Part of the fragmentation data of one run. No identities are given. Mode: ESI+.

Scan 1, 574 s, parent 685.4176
m=685.4176;h=100,m=566.5604;h=1,m=608.3748;h=1,m=682.9909;h=1,m=664.4931;h=1,
m=683.4804;h=1,m=312.0668;h=1,m=162.9972;h=1,m=665.4410;h=1,m=132.0929;h=1,
m=670.7280;h=1,m=134.9781;h=1,m=565.5435;h=1,m=575.4738;h=1,m=140.0668;h=1,
m=282.2703;h=1,m=440.1950;h=1,m=391.0480;h=1

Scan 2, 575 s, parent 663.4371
m=663.4271;h=100,m=495.2516;h=81,m=607.3740;h=68,m=327.0703;h=65,m=383.1310;h=44,
m=496.2486;h=30,m=439.1945;h=30,m=551.3126;h=25,m=608.3810;h=21,m=661.4649;h=19,
m=440.1959;h=18,m=609.3943;h=14,m=384.1279;h=14,m=465.8483;h=13,m=606.3750;h=13,
m=328.0742;h=10,m=495.3107;h=10,m=553.3124;h=10

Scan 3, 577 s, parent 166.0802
m=120.0717;h=100,m=166.0786;h=69,m=139.1132;h=25,m=137.1010;h=13,m=107.0391;h=11,
m=149.0485;h=9,m=125.0752;h=8,m=148.0768;h=5

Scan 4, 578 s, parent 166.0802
m=120.0713;h=100,m=124.0795;h=21,m=107.0400;h=18,m=107.0613;h=14,m=139.1106;h=12,
m=123.0670;h=10,m=103.0452;h=10,m=104.0505;h=8,m=148.0655;h=8,m=131.0477;h=7,
m=133.1223;h=4

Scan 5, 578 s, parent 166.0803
m=120.0722;h=100,m=84.0335;h=19,m=124.0798;h=16,m=80.9407;h=11,m=94.0535;h=7,
m=121.0544;h=7,m=121.0755;h=6,m=151.9487;h=6,m=149.0762;h=4

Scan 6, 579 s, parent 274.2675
m=274.2677;h=100,m=256.2657;h=10,m=262.1354;h=6,m=165.0691;h=5,m=84.0330;h=4,
m=231.1226;h=4,m=142.0351;h=3,m=212.0427;h=2

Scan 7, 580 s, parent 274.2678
m=274.2648;h=100,m=106.0756;h=19,m=205.0835;h=10,m=242.1862;h=10,m=102.0829;h=8,
m=256.9862;h=7,m=255.1751;h=7,m=259.1253;h=7,m=205.0381;h=6,m=257.2608;h=5,
m=98.0147;h=5

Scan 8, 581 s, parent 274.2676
m=274.2670;h=100,m=106.0771;h=12,m=102.0830;h=7,m=155.1022;h=6,m=231.0445;h=6,
m=256.2572;h=6,m=176.1190;h=5,m=113.0891;h=5,m=132.9574;h=4

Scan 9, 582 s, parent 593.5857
m=310.3043;h=100,m=327.3273;h=25,m=311.3077;h=22,m=593.5845;h=21,m=309.3180;h=13

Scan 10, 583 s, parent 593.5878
m=310.3035;h=100,m=593.5865;h=60,m=327.3305;h=43,m=309.3199;h=34,m=311.3044;h=18,
m=328.3314;h=10,m=195.1959;h=5,m=531.9117;h=4

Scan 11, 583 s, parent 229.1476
m=229.1502;h=100,m=134.9586;h=10,m=86.0859;h=9,m=200.9594;h=9,m=81.0620;h=8,
m=212.1193;h=8,m=212.2314;h=8,m=176.0685;h=8,m=183.1427;h=6,m=144.0323;h=5

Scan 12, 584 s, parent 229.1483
m=229.1492;h=100,m=129.0921;h=17,m=109.0971;h=15,m=173.1025;h=15,m=211.1200;h=14,
m=119.0725;h=12,m=162.9922;h=12,m=170.1171;h=12,m=84.0353;h=11,m=138.0576;h=11,
m=190.9015;h=11,m=183.1481;h=10,m=118.9577;h=10,m=181.9699;h=9,m=175.1396;h=8,
m=167.0551;h=8,m=132.0961;h=8,m=134.9496;h=7

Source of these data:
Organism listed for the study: Homo sapiens
MS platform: maXis
Preparation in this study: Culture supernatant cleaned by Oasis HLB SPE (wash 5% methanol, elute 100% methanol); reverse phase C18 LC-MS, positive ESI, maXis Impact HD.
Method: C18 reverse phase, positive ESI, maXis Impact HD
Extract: SPE, 100% methanol elution
Medium: tryptic soy broth
Setting: aerobic
Material: culture supernatant
Strain: Campylobacter coli JV20
Data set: HMP cultures full set
Tags: bacteria, cultures, gut
Repository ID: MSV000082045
